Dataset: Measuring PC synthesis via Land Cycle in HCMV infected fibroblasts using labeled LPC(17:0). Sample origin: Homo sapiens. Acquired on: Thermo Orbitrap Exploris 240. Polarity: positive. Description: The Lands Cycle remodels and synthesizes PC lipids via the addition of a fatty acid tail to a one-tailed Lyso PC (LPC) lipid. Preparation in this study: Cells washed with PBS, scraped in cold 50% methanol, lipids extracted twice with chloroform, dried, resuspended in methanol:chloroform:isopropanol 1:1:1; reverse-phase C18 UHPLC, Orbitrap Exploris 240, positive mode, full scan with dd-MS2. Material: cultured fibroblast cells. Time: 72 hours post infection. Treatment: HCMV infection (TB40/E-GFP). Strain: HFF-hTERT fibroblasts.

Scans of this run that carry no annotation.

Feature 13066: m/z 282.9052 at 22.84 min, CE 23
moz 100.1475 | rel 999;
moz 143.6642 | rel 932;
moz 163.5744 | rel 919;
moz 139.2024 | rel 867;
moz 96.1605 | rel 742;
moz 67.1939 | rel 740;
moz 137.5508 | rel 717;
moz 111.4162 | rel 713;
moz 60.6047 | rel 694

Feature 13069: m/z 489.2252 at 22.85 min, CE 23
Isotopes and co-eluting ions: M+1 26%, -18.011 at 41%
moz 489.2247 | rel 999;
moz 133.0113 | rel 66;
moz 249.8470 | rel 66;
moz 60.0810 | rel 58;
moz 77.0232 | rel 58;
moz 268.2533 | rel 58;
moz 477.7044 | rel 57;
moz 115.1422 | rel 57;
moz 64.0085 | rel 56;
moz 78.9231 | rel 50

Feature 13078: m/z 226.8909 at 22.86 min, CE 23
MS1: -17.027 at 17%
moz 226.8909 | rel 999;
moz 212.1943 | rel 648;
moz 167.9310 | rel 621

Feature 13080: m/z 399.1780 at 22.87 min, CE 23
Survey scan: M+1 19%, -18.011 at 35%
moz 399.1777 | rel 999;
moz 340.7426 | rel 19;
moz 53.9201 | rel 16;
moz 267.2040 | rel 14

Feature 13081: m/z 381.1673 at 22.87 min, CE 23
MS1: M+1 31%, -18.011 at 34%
moz 381.1669 | rel 999;
moz 55.9842 | rel 49;
moz 112.0196 | rel 48;
moz 86.0649 | rel 47;
moz 375.4429 | rel 47;
moz 367.2140 | rel 44;
moz 164.9200 | rel 43;
moz 287.2943 | rel 42

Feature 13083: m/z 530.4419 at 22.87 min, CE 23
moz 138.9681 | rel 999;
moz 370.2753 | rel 884;
moz 248.0129 | rel 868;
moz 83.9947 | rel 852;
moz 130.9969 | rel 831;
moz 215.2472 | rel 819;
moz 88.9782 | rel 811;
moz 124.1327 | rel 778

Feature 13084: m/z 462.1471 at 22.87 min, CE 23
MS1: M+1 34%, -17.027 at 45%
moz 203.0855 | rel 999;
moz 76.4610 | rel 226;
moz 54.3394 | rel 221;
moz 432.5773 | rel 217;
moz 126.8431 | rel 215;
moz 110.3999 | rel 208;
moz 230.6051 | rel 202;
moz 119.4969 | rel 200;
moz 221.4338 | rel 195;
moz 88.5970 | rel 192

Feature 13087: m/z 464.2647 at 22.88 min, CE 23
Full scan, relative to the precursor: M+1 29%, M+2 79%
moz 163.0271 | rel 999;
moz 99.9825 | rel 962;
moz 158.1284 | rel 953;
moz 92.8641 | rel 929;
moz 119.9672 | rel 927;
moz 230.0550 | rel 894;
moz 205.2101 | rel 860;
moz 110.0201 | rel 840

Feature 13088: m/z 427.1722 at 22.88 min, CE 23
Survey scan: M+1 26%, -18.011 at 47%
moz 427.1723 | rel 999;
moz 148.0878 | rel 117;
moz 410.0161 | rel 117;
moz 173.8920 | rel 114;
moz 201.7963 | rel 108;
moz 198.0747 | rel 107

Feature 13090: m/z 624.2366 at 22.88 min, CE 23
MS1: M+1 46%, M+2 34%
moz 261.1484 | rel 999;
moz 621.4544 | rel 967;
moz 159.9384 | rel 948;
moz 83.9480 | rel 914;
moz 88.9781 | rel 900;
moz 540.8590 | rel 889;
moz 430.4294 | rel 885

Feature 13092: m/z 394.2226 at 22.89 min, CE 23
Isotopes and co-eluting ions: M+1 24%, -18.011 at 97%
moz 87.0978 | rel 999;
moz 282.5175 | rel 989;
moz 58.6222 | rel 981;
moz 67.3084 | rel 967;
moz 69.2208 | rel 959;
moz 82.7288 | rel 958;
moz 127.6109 | rel 943;
moz 122.2587 | rel 938;
moz 151.9012 | rel 934;
moz 72.7172 | rel 901

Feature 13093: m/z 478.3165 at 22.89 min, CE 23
moz 331.3775 | rel 999;
moz 294.9884 | rel 938;
moz 367.0649 | rel 916;
moz 239.8663 | rel 901;
moz 226.9508 | rel 826;
moz 211.1793 | rel 813

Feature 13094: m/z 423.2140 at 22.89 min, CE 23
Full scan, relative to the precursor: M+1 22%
moz 423.2140 | rel 999;
moz 221.0346 | rel 87;
moz 241.0794 | rel 82;
moz 120.9325 | rel 81;
moz 237.2639 | rel 77;
moz 51.9837 | rel 72;
moz 63.9087 | rel 67;
moz 201.1680 | rel 66;
moz 153.1917 | rel 64;
moz 186.9680 | rel 61

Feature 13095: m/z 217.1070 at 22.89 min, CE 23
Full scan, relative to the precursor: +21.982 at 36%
moz 217.1081 | rel 999;
moz 155.0703 | rel 200;
moz 50.9700 | rel 175;
moz 63.9450 | rel 171;
moz 198.8666 | rel 169

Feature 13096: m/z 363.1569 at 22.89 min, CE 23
moz 363.1568 | rel 999;
moz 233.0540 | rel 208;
moz 80.0118 | rel 187;
moz 146.9060 | rel 184;
moz 51.0645 | rel 162;
moz 163.8218 | rel 161

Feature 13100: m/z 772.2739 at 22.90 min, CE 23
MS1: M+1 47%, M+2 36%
moz 563.6889 | rel 999;
moz 639.3022 | rel 996;
moz 155.9620 | rel 857;
moz 91.4754 | rel 672

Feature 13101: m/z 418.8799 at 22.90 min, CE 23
moz 403.7616 | rel 999;
moz 167.1174 | rel 932;
moz 300.1980 | rel 897;
moz 66.9965 | rel 842;
moz 337.3153 | rel 833

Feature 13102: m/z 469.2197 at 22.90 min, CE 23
moz 469.2217 | rel 999;
moz 237.2100 | rel 230;
moz 408.1241 | rel 230;
moz 133.9484 | rel 226;
moz 270.9559 | rel 199

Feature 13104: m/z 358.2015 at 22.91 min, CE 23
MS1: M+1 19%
moz 324.6774 | rel 999;
moz 217.7856 | rel 977;
moz 356.6965 | rel 975;
moz 172.1342 | rel 922;
moz 69.9760 | rel 911;
moz 225.8038 | rel 899;
moz 161.9137 | rel 890

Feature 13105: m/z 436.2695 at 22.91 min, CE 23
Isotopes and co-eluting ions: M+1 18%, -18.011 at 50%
moz 126.6323 | rel 999;
moz 314.3741 | rel 913;
moz 158.3717 | rel 882;
moz 90.4034 | rel 853;
moz 298.4037 | rel 845;
moz 65.2406 | rel 832;
moz 109.3209 | rel 774;
moz 334.5284 | rel 741;
moz 380.8961 | rel 711

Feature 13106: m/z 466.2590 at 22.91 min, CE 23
moz 200.7814 | rel 999;
moz 95.2929 | rel 939;
moz 189.4623 | rel 923;
moz 136.1770 | rel 907;
moz 82.8479 | rel 903;
moz 227.6814 | rel 887;
moz 354.6517 | rel 843

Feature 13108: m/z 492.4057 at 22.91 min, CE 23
moz 179.8437 | rel 999;
moz 214.2283 | rel 969;
moz 81.0042 | rel 955;
moz 334.1648 | rel 954;
moz 435.0779 | rel 945;
moz 55.9875 | rel 933;
moz 294.2780 | rel 923;
moz 330.9821 | rel 860;
moz 91.0143 | rel 841;
moz 255.8936 | rel 840

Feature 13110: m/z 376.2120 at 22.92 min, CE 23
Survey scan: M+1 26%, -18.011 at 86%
moz 310.0870 | rel 999;
moz 207.2234 | rel 967;
moz 217.1006 | rel 787;
moz 82.0880 | rel 768;
moz 217.2758 | rel 764

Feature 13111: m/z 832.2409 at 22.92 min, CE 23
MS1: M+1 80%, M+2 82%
moz 355.0695 | rel 999;
moz 299.0618 | rel 352;
moz 429.0884 | rel 271;
moz 239.0950 | rel 168;
moz 281.0511 | rel 124;
moz 221.0847 | rel 116;
moz 359.0286 | rel 114;
moz 415.0365 | rel 104;
moz 503.1087 | rel 97;
moz 634.4279 | rel 80

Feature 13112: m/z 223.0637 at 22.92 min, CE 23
moz 223.0636 | rel 999;
moz 203.0849 | rel 874;
moz 55.0209 | rel 191;
moz 202.0388 | rel 187;
moz 132.0324 | rel 178;
moz 68.9669 | rel 162

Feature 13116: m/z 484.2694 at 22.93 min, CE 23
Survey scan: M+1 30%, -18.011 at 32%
moz 484.2735 | rel 999;
moz 431.4395 | rel 454;
moz 369.4553 | rel 416;
moz 145.8902 | rel 383;
moz 102.1355 | rel 381;
moz 192.7743 | rel 369

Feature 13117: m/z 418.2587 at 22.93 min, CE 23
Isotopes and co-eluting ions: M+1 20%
moz 344.2458 | rel 999;
moz 150.3224 | rel 996;
moz 109.7294 | rel 964;
moz 70.7784 | rel 947;
moz 79.5967 | rel 916;
moz 251.0562 | rel 889;
moz 187.3598 | rel 885;
moz 85.8089 | rel 861;
moz 234.5613 | rel 850;
moz 246.9402 | rel 827

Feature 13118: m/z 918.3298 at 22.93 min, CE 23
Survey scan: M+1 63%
moz 325.1123 | rel 999;
moz 354.9908 | rel 631;
moz 845.8546 | rel 526;
moz 395.3248 | rel 497;
moz 499.4889 | rel 470;
moz 324.3840 | rel 454;
moz 179.8174 | rel 421

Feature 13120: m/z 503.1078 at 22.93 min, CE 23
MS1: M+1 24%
moz 299.0618 | rel 999;
moz 415.0374 | rel 931;
moz 149.0445 | rel 367;
moz 314.6659 | rel 260;
moz 281.0511 | rel 255;
moz 380.2976 | rel 252;
moz 368.0126 | rel 230;
moz 212.1187 | rel 223;
moz 415.0038 | rel 218;
moz 422.4376 | rel 217

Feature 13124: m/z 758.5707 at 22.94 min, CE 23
moz 299.0616 | rel 999;
moz 429.0885 | rel 568;
moz 503.1074 | rel 522;
moz 355.0701 | rel 469;
moz 281.0508 | rel 464;
moz 415.0365 | rel 401;
moz 359.0288 | rel 360;
moz 221.0848 | rel 232;
moz 239.0951 | rel 214;
moz 504.1071 | rel 198

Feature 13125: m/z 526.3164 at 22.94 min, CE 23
moz 512.2293 | rel 999;
moz 170.9210 | rel 921;
moz 170.8547 | rel 918;
moz 366.4240 | rel 876

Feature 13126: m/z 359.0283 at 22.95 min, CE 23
moz 60.0677 | rel 999;
moz 62.5134 | rel 859;
moz 58.5957 | rel 814;
moz 274.2694 | rel 809;
moz 173.7808 | rel 805;
moz 128.8196 | rel 791;
moz 56.8034 | rel 788;
moz 318.8500 | rel 786;
moz 98.3196 | rel 779;
moz 113.6426 | rel 756

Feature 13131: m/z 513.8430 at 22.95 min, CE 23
moz 160.3144 | rel 999;
moz 176.1592 | rel 896;
moz 64.9880 | rel 876;
moz 148.5778 | rel 856;
moz 139.7652 | rel 773;
moz 65.6210 | rel 752

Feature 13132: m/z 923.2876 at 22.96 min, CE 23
moz 923.2856 | rel 999;
moz 202.0887 | rel 169;
moz 294.1361 | rel 114;
moz 159.2023 | rel 97;
moz 455.6611 | rel 93

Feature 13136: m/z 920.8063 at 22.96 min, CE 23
moz 159.1204 | rel 999;
moz 170.8102 | rel 982;
moz 713.0500 | rel 981;
moz 423.1371 | rel 976;
moz 507.2741 | rel 961;
moz 160.8835 | rel 908;
moz 457.3254 | rel 888;
moz 383.1558 | rel 866;
moz 388.9698 | rel 853;
moz 235.2788 | rel 843

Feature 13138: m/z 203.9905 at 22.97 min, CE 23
moz 203.9907 | rel 999;
moz 202.0889 | rel 459;
moz 202.0656 | rel 342;
moz 138.8970 | rel 238

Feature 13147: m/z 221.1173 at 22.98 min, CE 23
moz 221.1173 | rel 999;
moz 90.9767 | rel 413;
moz 198.0609 | rel 114;
moz 147.0125 | rel 100;
moz 103.0834 | rel 97;
moz 59.0135 | rel 94;
moz 149.0686 | rel 93;
moz 172.9148 | rel 91;
moz 136.0998 | rel 86

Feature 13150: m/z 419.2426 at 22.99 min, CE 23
moz 217.8538 | rel 999;
moz 76.9954 | rel 925;
moz 94.9712 | rel 901;
moz 411.8447 | rel 864;
moz 294.9973 | rel 832;
moz 104.1119 | rel 774

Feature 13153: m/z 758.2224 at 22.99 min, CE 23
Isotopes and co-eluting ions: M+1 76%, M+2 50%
moz 299.0618 | rel 999;
moz 429.0887 | rel 637;
moz 503.1071 | rel 532;
moz 355.0698 | rel 457;
moz 415.0374 | rel 414;
moz 281.0510 | rel 396;
moz 359.0285 | rel 344;
moz 221.0843 | rel 210;
moz 239.0952 | rel 202;
moz 149.0453 | rel 140

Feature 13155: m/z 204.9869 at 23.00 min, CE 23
moz 204.9870 | rel 999;
moz 88.9784 | rel 117;
moz 148.0593 | rel 110

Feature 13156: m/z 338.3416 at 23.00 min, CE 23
moz 338.3417 | rel 999;
moz 56.0218 | rel 286;
moz 82.0307 | rel 272;
moz 308.8636 | rel 272;
moz 187.1132 | rel 260;
moz 285.1297 | rel 260;
moz 331.6628 | rel 260;
moz 248.0488 | rel 234

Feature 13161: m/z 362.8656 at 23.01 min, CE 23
moz 52.5049 | rel 999;
moz 233.0544 | rel 956;
moz 141.7578 | rel 866;
moz 66.3590 | rel 778;
moz 59.9101 | rel 735;
moz 110.7338 | rel 731;
moz 61.3238 | rel 666;
moz 61.2168 | rel 636

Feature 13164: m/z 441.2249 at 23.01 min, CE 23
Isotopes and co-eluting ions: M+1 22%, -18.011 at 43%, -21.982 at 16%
moz 441.2244 | rel 999;
moz 126.4719 | rel 35;
moz 68.3933 | rel 35;
moz 102.3792 | rel 35;
moz 128.2414 | rel 33;
moz 80.8615 | rel 32;
moz 159.5724 | rel 32;
moz 243.6168 | rel 29;
moz 108.6119 | rel 29;
moz 102.9415 | rel 29

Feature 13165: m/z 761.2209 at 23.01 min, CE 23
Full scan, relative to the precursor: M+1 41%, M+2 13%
moz 184.0733 | rel 999;
moz 301.0591 | rel 104;
moz 300.0617 | rel 103;
moz 299.0620 | rel 103;
moz 505.1060 | rel 80;
moz 418.0336 | rel 76;
moz 361.0255 | rel 71;
moz 281.0540 | rel 64;
moz 356.0700 | rel 64;
moz 355.0707 | rel 57

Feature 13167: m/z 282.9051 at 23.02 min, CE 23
moz 151.9618 | rel 999;
moz 158.9939 | rel 921;
moz 119.1297 | rel 863;
moz 136.0686 | rel 829

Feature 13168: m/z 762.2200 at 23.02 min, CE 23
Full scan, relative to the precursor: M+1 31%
moz 184.0740 | rel 999;
moz 577.5192 | rel 470;
moz 202.0885 | rel 416;
moz 300.0613 | rel 386;
moz 301.0571 | rel 295;
moz 399.8063 | rel 265;
moz 569.7509 | rel 242;
moz 329.4036 | rel 236;
moz 132.1367 | rel 222;
moz 407.3917 | rel 216

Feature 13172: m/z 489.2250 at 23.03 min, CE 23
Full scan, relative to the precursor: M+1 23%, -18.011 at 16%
moz 489.2246 | rel 999;
moz 253.7541 | rel 87;
moz 63.0878 | rel 71;
moz 321.0601 | rel 70;
moz 201.8204 | rel 69;
moz 139.0555 | rel 67;
moz 87.9962 | rel 65

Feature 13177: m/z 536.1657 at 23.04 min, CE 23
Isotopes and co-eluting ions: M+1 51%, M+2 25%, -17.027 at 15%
moz 299.0621 | rel 999;
moz 503.1059 | rel 593;
moz 281.0509 | rel 422;
moz 353.0284 | rel 403;
moz 99.9982 | rel 362;
moz 59.9896 | rel 360;
moz 214.9042 | rel 355;
moz 62.8979 | rel 326;
moz 76.0871 | rel 317

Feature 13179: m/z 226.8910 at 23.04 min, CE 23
moz 65.5857 | rel 999;
moz 226.8900 | rel 989;
moz 93.5597 | rel 981;
moz 179.3106 | rel 877;
moz 77.2655 | rel 865;
moz 215.1147 | rel 841;
moz 76.4879 | rel 832;
moz 88.7368 | rel 825;
moz 105.8425 | rel 790;
moz 93.6990 | rel 786

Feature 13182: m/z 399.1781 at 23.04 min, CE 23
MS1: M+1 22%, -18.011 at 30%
moz 399.1777 | rel 999;
moz 98.9356 | rel 22;
moz 257.2094 | rel 20;
moz 267.7312 | rel 19;
moz 57.0486 | rel 18;
moz 271.7884 | rel 18;
moz 280.1373 | rel 17

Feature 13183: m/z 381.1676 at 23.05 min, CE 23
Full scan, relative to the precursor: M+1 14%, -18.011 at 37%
moz 381.1672 | rel 999;
moz 307.7969 | rel 81;
moz 54.9038 | rel 79;
moz 319.9948 | rel 78;
moz 70.9600 | rel 76;
moz 60.9833 | rel 69

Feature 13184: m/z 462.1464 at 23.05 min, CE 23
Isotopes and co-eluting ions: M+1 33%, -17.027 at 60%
moz 249.7233 | rel 999;
moz 127.9999 | rel 917;
moz 399.7874 | rel 817;
moz 243.9390 | rel 807

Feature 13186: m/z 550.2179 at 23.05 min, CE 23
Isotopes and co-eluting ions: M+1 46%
moz 347.2231 | rel 999;
moz 376.9412 | rel 867;
moz 146.1351 | rel 801;
moz 78.8996 | rel 789;
moz 79.9027 | rel 788

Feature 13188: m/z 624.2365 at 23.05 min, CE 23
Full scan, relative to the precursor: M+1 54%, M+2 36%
moz 289.0877 | rel 999;
moz 177.9790 | rel 878;
moz 252.9856 | rel 792;
moz 380.2395 | rel 786;
moz 69.0574 | rel 779;
moz 301.1176 | rel 761

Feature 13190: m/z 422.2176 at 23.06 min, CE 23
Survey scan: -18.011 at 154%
moz 111.0057 | rel 999;
moz 181.8867 | rel 976;
moz 231.9473 | rel 964;
moz 65.9965 | rel 930;
moz 317.7664 | rel 914;
moz 366.1679 | rel 858;
moz 70.0370 | rel 856;
moz 68.9708 | rel 853;
moz 67.9805 | rel 792;
moz 76.8918 | rel 777

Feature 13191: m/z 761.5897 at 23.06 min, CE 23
moz 299.0623 | rel 999;
moz 184.0734 | rel 843;
moz 300.0621 | rel 708;
moz 301.0593 | rel 532;
moz 431.0878 | rel 461;
moz 360.0285 | rel 433;
moz 506.1078 | rel 405;
moz 432.0873 | rel 403;
moz 417.0326 | rel 377;
moz 281.0515 | rel 370

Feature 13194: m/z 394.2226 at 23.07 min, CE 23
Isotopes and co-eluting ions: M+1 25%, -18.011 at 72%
moz 278.1223 | rel 999;
moz 134.8898 | rel 859;
moz 170.7916 | rel 855;
moz 53.9953 | rel 835

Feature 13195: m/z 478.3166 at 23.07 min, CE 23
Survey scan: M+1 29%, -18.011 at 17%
moz 89.0000 | rel 999;
moz 145.9071 | rel 944;
moz 56.9848 | rel 846;
moz 329.4048 | rel 819;
moz 390.1887 | rel 789;
moz 202.8139 | rel 780;
moz 119.0503 | rel 779

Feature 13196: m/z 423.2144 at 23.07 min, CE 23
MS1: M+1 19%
moz 423.2143 | rel 999;
moz 327.2722 | rel 69;
moz 88.5720 | rel 68;
moz 50.4403 | rel 66;
moz 94.8089 | rel 65;
moz 131.5586 | rel 64;
moz 82.7448 | rel 63;
moz 214.7184 | rel 63;
moz 78.2726 | rel 58;
moz 57.0253 | rel 58

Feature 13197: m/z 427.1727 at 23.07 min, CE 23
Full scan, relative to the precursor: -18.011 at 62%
moz 427.1724 | rel 999;
moz 102.8702 | rel 140;
moz 68.9471 | rel 139;
moz 251.0040 | rel 137;
moz 191.0299 | rel 137;
moz 162.0181 | rel 132;
moz 272.2784 | rel 131

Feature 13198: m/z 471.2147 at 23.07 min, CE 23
moz 471.2170 | rel 999;
moz 340.2553 | rel 269;
moz 449.8943 | rel 253;
moz 83.0375 | rel 245;
moz 143.9568 | rel 218;
moz 178.0214 | rel 208

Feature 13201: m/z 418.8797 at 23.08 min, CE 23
moz 97.0981 | rel 999;
moz 287.9797 | rel 901;
moz 416.4340 | rel 900;
moz 369.7816 | rel 864;
moz 94.0502 | rel 828

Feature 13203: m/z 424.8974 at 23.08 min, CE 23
moz 98.9991 | rel 999;
moz 146.8189 | rel 819;
moz 221.8142 | rel 781;
moz 65.0641 | rel 704

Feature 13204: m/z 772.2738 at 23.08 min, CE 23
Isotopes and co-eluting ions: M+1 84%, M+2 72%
moz 492.9645 | rel 999;
moz 97.8573 | rel 874;
moz 443.0184 | rel 821;
moz 215.9279 | rel 814;
moz 378.9965 | rel 789;
moz 80.9479 | rel 777;
moz 314.8443 | rel 738;
moz 614.2518 | rel 733;
moz 517.8332 | rel 700

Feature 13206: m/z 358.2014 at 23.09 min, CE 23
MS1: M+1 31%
moz 202.9004 | rel 999;
moz 82.0970 | rel 948;
moz 110.0599 | rel 927;
moz 304.0170 | rel 913;
moz 318.8404 | rel 881;
moz 304.1577 | rel 872

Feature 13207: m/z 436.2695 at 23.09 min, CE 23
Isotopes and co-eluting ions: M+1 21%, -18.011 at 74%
moz 214.5689 | rel 999;
moz 350.0720 | rel 919;
moz 160.7848 | rel 906;
moz 120.4695 | rel 787;
moz 154.3145 | rel 780

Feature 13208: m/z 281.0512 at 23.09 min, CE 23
moz 281.0520 | rel 999;
moz 208.2547 | rel 850;
moz 51.9142 | rel 827;
moz 264.1835 | rel 769;
moz 105.9145 | rel 732;
moz 115.1402 | rel 719

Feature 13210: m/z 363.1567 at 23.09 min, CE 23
moz 363.1564 | rel 999;
moz 269.9977 | rel 122;
moz 290.3139 | rel 120;
moz 270.1057 | rel 116;
moz 233.0552 | rel 114;
moz 276.7735 | rel 108

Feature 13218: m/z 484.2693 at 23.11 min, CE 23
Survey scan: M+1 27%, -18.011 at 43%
moz 484.2745 | rel 999;
moz 189.9520 | rel 551;
moz 135.0402 | rel 519;
moz 465.3731 | rel 479;
moz 124.0432 | rel 475

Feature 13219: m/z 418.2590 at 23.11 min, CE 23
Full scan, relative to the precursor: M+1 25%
moz 248.0912 | rel 999;
moz 188.0751 | rel 945;
moz 296.9171 | rel 933;
moz 102.8869 | rel 903;
moz 227.0744 | rel 838;
moz 82.0072 | rel 824

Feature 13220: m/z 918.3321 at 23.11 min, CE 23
moz 325.1130 | rel 999;
moz 821.8098 | rel 928;
moz 354.3958 | rel 739;
moz 467.7711 | rel 721;
moz 447.4379 | rel 719;
moz 335.9574 | rel 662;
moz 262.1882 | rel 643;
moz 499.9973 | rel 640

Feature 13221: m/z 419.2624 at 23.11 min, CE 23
moz 350.8928 | rel 999;
moz 143.1405 | rel 934;
moz 397.3617 | rel 779;
moz 93.0368 | rel 739

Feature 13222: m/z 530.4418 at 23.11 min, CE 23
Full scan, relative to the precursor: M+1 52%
moz 79.7360 | rel 999;
moz 71.7089 | rel 912;
moz 56.2184 | rel 904;
moz 192.6134 | rel 898;
moz 81.3157 | rel 862;
moz 66.9871 | rel 837;
moz 374.7609 | rel 833;
moz 131.6964 | rel 824;
moz 74.7583 | rel 795

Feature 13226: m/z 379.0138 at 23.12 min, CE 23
moz 161.7648 | rel 999;
moz 132.8137 | rel 967;
moz 86.8418 | rel 944;
moz 65.8811 | rel 880;
moz 109.9273 | rel 873;
moz 118.9099 | rel 838;
moz 105.2391 | rel 836;
moz 165.5806 | rel 777

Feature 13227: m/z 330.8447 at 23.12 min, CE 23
moz 160.1219 | rel 999;
moz 313.9923 | rel 990;
moz 226.7520 | rel 951;
moz 271.9446 | rel 916;
moz 93.1101 | rel 858;
moz 56.0383 | rel 853;
moz 53.0450 | rel 835

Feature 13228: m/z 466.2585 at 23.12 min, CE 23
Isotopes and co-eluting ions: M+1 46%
moz 202.0656 | rel 999;
moz 159.9890 | rel 731;
moz 53.9101 | rel 621;
moz 125.9026 | rel 588;
moz 56.9778 | rel 581

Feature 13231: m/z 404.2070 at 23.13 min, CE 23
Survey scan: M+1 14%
moz 92.8306 | rel 999;
moz 96.9982 | rel 986;
moz 87.7032 | rel 954;
moz 169.2913 | rel 948;
moz 206.9184 | rel 926;
moz 153.2806 | rel 916;
moz 202.7601 | rel 899;
moz 105.6624 | rel 889;
moz 53.4026 | rel 881;
moz 57.8498 | rel 836

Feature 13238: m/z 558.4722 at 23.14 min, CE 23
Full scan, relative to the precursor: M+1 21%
moz 157.1863 | rel 999;
moz 373.9351 | rel 981;
moz 231.9554 | rel 979;
moz 187.0797 | rel 816;
moz 62.0817 | rel 793

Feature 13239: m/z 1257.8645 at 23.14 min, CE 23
moz 179.2001 | rel 999;
moz 1071.0435 | rel 973;
moz 223.1848 | rel 915;
moz 197.8736 | rel 868;
moz 325.6511 | rel 848;
moz 138.0694 | rel 841;
moz 331.8452 | rel 836;
moz 289.0765 | rel 819;
moz 195.8141 | rel 814;
moz 590.5139 | rel 793

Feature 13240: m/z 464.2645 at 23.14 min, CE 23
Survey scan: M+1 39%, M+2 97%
moz 81.1141 | rel 999;
moz 247.0118 | rel 938;
moz 359.2527 | rel 929;
moz 424.4883 | rel 882;
moz 334.8653 | rel 804;
moz 213.0599 | rel 799;
moz 300.9596 | rel 766;
moz 170.9001 | rel 744

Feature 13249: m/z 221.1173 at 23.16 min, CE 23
moz 221.1172 | rel 999;
moz 90.9767 | rel 315;
moz 161.9763 | rel 81;
moz 175.1134 | rel 78;
moz 169.1663 | rel 73;
moz 133.1203 | rel 70;
moz 66.0078 | rel 68;
moz 57.8886 | rel 62

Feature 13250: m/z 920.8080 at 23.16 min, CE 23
moz 300.9622 | rel 999;
moz 254.8475 | rel 947;
moz 176.9596 | rel 941;
moz 286.8975 | rel 903;
moz 606.9167 | rel 847;
moz 496.5925 | rel 818;
moz 376.7567 | rel 787

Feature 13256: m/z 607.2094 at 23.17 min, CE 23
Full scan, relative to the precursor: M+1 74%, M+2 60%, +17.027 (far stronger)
moz 178.9997 | rel 999;
moz 270.7127 | rel 977;
moz 190.7955 | rel 958;
moz 202.4323 | rel 939;
moz 67.2942 | rel 890;
moz 257.6335 | rel 886;
moz 78.3692 | rel 863;
moz 177.2909 | rel 807

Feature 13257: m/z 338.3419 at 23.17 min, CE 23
moz 338.3416 | rel 999;
moz 88.9782 | rel 637;
moz 150.8479 | rel 387;
moz 332.6985 | rel 346;
moz 327.9654 | rel 340;
moz 183.0062 | rel 336

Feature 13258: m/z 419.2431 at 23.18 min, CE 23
moz 196.1389 | rel 999;
moz 354.2051 | rel 839;
moz 149.1109 | rel 829;
moz 227.7517 | rel 743;
moz 50.0418 | rel 721

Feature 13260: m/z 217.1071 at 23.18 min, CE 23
moz 217.1069 | rel 999;
moz 155.0702 | rel 179;
moz 177.1233 | rel 169;
moz 87.1188 | rel 159

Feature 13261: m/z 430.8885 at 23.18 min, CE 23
moz 361.0271 | rel 999;
moz 335.5799 | rel 550;
moz 224.0067 | rel 511;
moz 225.6017 | rel 489;
moz 269.5127 | rel 487;
moz 109.1752 | rel 472;
moz 60.2258 | rel 447;
moz 174.5425 | rel 444;
moz 53.4708 | rel 441;
moz 121.2675 | rel 429

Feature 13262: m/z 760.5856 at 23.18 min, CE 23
moz 299.0617 | rel 999;
moz 184.0733 | rel 899;
moz 505.1059 | rel 724;
moz 300.0620 | rel 628;
moz 431.0870 | rel 618;
moz 301.0597 | rel 478;
moz 429.0893 | rel 451;
moz 417.0345 | rel 352;
moz 357.0704 | rel 330;
moz 760.5860 | rel 329

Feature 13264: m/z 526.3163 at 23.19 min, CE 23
moz 517.4788 | rel 999;
moz 123.0640 | rel 996;
moz 469.8510 | rel 919;
moz 241.1155 | rel 894;
moz 373.1613 | rel 885;
moz 291.7245 | rel 852;
moz 215.0549 | rel 851;
moz 216.9915 | rel 835;
moz 297.0334 | rel 821;
moz 484.0281 | rel 813

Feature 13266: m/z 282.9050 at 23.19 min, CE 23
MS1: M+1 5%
moz 201.6292 | rel 999;
moz 86.5941 | rel 956;
moz 85.5953 | rel 888;
moz 66.5578 | rel 853;
moz 110.6846 | rel 842;
moz 270.0873 | rel 815

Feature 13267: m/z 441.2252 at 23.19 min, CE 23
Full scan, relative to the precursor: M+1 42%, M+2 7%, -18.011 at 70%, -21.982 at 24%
moz 441.2247 | rel 999;
moz 246.0970 | rel 39;
moz 97.0704 | rel 36;
moz 218.1067 | rel 35;
moz 226.7787 | rel 34

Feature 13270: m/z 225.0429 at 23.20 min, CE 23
moz 225.0431 | rel 999;
moz 80.1070 | rel 238;
moz 108.0873 | rel 207;
moz 57.0304 | rel 206

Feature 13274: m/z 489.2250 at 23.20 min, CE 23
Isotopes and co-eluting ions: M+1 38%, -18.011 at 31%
moz 489.2248 | rel 999;
moz 418.9952 | rel 110;
moz 54.9435 | rel 67;
moz 90.9650 | rel 67;
moz 282.9137 | rel 66;
moz 61.8892 | rel 63;
moz 181.8347 | rel 63

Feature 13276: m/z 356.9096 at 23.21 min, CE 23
moz 244.9014 | rel 999;
moz 287.0078 | rel 981;
moz 82.1068 | rel 846

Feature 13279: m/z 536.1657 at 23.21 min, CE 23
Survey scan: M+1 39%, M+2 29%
moz 299.0616 | rel 999;
moz 415.0367 | rel 490;
moz 503.1078 | rel 318;
moz 281.0516 | rel 301;
moz 140.0037 | rel 224;
moz 440.7403 | rel 213;
moz 92.0225 | rel 198;
moz 64.9339 | rel 196;
moz 187.1216 | rel 190

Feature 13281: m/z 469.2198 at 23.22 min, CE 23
moz 469.2191 | rel 999;
moz 409.9710 | rel 234;
moz 226.8164 | rel 214;
moz 69.9800 | rel 211

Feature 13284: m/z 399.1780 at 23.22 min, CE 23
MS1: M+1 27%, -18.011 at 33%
moz 399.1778 | rel 999;
moz 270.0076 | rel 23;
moz 201.8180 | rel 21;
moz 313.9513 | rel 20;
moz 76.0089 | rel 19;
moz 196.8452 | rel 18

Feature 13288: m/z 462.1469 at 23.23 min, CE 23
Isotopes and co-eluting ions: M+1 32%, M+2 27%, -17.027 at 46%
moz 352.5565 | rel 999;
moz 263.5297 | rel 952;
moz 72.8616 | rel 936;
moz 102.7125 | rel 936;
moz 174.9062 | rel 916;
moz 96.4458 | rel 894;
moz 169.1890 | rel 841;
moz 195.9856 | rel 832;
moz 55.8026 | rel 814;
moz 89.4110 | rel 810

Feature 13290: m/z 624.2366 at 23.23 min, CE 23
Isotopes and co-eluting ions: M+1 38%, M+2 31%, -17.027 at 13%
moz 520.7747 | rel 999;
moz 295.1030 | rel 995;
moz 369.1207 | rel 945;
moz 549.2522 | rel 903

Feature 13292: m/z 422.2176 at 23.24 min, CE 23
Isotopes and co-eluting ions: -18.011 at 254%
moz 142.1548 | rel 999;
moz 272.0503 | rel 964;
moz 126.0025 | rel 954;
moz 97.9901 | rel 921;
moz 412.8268 | rel 918;
moz 58.9607 | rel 888;
moz 234.8399 | rel 880;
moz 182.9807 | rel 837
